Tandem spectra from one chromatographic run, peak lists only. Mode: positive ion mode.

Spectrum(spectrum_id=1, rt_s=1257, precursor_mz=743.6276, peaks=[(743.6283, 1.00), (380.3162, 0.78), (265.2526, 0.06), (116.0701, 0.27), (70.0642, 0.04)])

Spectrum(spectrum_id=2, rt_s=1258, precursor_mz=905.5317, peaks=[(905.5325, 0.73), (628.2373, 0.45), (627.2359, 1.00), (568.2182, 0.25), (567.2156, 0.75)])

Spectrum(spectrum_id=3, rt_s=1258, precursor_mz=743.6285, peaks=[(743.6282, 1.00), (380.3163, 0.62), (116.0704, 0.26), (70.0636, 0.03)])

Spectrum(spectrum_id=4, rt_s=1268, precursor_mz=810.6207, peaks=[(810.6231, 1.00), (808.6130, 0.12), (144.1022, 0.03)])

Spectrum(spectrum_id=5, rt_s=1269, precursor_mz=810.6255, peaks=[(810.6229, 1.00), (808.6158, 0.14), (100.1122, 0.03)])

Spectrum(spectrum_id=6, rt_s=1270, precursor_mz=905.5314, peaks=[(905.5326, 0.74), (628.2372, 0.43), (627.2359, 1.00), (568.2185, 0.25), (567.2153, 0.70)])

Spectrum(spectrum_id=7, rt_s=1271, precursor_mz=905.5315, peaks=[(905.5322, 0.73), (628.2371, 0.43), (627.2360, 1.00), (568.2186, 0.24), (567.2157, 0.70)])

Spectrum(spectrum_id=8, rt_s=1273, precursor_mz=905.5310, peaks=[(905.5320, 0.72), (628.2369, 0.43), (627.2358, 1.00), (568.2183, 0.25), (567.2152, 0.69)])

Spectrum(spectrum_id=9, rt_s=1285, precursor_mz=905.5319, peaks=[(905.5331, 0.69), (628.2383, 0.44), (627.2368, 1.00), (568.2192, 0.22), (567.2163, 0.65)])

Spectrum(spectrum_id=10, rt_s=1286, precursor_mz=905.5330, peaks=[(905.5355, 0.72), (627.2380, 1.00), (567.2172, 0.67)])

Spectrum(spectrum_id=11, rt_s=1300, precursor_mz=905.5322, peaks=[(905.5314, 1.00), (627.2352, 0.72), (567.2150, 0.41)])

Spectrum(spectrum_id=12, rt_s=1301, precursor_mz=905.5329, peaks=[(905.5328, 1.00), (627.2365, 0.78), (567.2165, 0.43)])

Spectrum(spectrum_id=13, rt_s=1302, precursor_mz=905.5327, peaks=[(905.5323, 1.00), (627.2360, 0.84), (567.2153, 0.45)])

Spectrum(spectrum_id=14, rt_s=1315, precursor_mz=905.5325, peaks=[(905.5318, 1.00), (627.2357, 0.95), (567.2153, 0.44)])

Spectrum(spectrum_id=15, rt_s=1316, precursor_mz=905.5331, peaks=[(905.5326, 1.00), (627.2354, 0.97), (567.2158, 0.43)])

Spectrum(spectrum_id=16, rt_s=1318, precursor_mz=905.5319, peaks=[(905.5322, 0.97), (627.2353, 1.00), (567.2148, 0.44)])

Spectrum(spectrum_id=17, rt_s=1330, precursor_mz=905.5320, peaks=[(905.5336, 0.92), (627.2366, 1.00), (567.2161, 0.42)])

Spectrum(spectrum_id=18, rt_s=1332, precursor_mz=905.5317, peaks=[(905.5330, 0.91), (627.2361, 1.00), (567.2153, 0.42)])

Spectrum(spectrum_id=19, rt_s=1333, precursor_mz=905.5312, peaks=[(905.5331, 0.97), (627.2362, 1.00), (567.2155, 0.41)])

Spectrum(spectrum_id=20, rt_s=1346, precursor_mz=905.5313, peaks=[(905.5323, 1.00), (903.5594, 0.03), (627.2352, 0.88), (567.2151, 0.32)])

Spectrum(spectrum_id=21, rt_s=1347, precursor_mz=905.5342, peaks=[(905.5328, 1.00), (903.5594, 0.04), (627.2363, 0.83), (567.2161, 0.33)])

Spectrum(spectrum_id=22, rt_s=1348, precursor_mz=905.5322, peaks=[(905.5339, 1.00), (903.5636, 0.04), (627.2369, 0.83), (567.2166, 0.33)])

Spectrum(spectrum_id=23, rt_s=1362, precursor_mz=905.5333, peaks=[(905.5312, 1.00), (903.5598, 0.12), (627.2358, 0.83), (567.2160, 0.33)])

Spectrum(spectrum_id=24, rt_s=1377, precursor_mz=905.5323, peaks=[(905.5334, 1.00), (903.5631, 0.13), (627.2360, 0.83), (609.2729, 0.04), (567.2158, 0.28)])

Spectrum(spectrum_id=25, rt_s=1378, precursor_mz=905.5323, peaks=[(905.5329, 1.00), (903.5622, 0.13), (627.2361, 0.84), (609.2729, 0.05), (567.2163, 0.30)])

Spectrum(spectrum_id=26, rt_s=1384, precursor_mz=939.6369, peaks=[(939.6325, 1.00), (936.5884, 0.16), (661.3372, 0.31), (626.2242, 0.03), (601.3177, 0.08)])

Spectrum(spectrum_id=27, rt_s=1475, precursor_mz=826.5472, peaks=[(367.2251, 0.08), (345.2432, 0.34), (327.2318, 0.91), (285.2224, 0.43), (267.2113, 1.00), (211.1487, 0.05), (173.1320, 0.12)])

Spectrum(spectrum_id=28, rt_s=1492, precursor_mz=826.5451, peaks=[(367.2249, 0.08), (345.2427, 0.34), (327.2323, 1.00), (285.2221, 0.46), (267.2111, 1.00), (173.1311, 0.09), (123.1169, 0.04)])

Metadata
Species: Lobophora
Mass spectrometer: impact II
Preparation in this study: Organic extracts (MeOH; BuOH and EtOAc fractions of Dichothrix) analyzed by LC-MS/MS on a Bruker impact II.
Project: Sea Urchin Feeding studies
Accession: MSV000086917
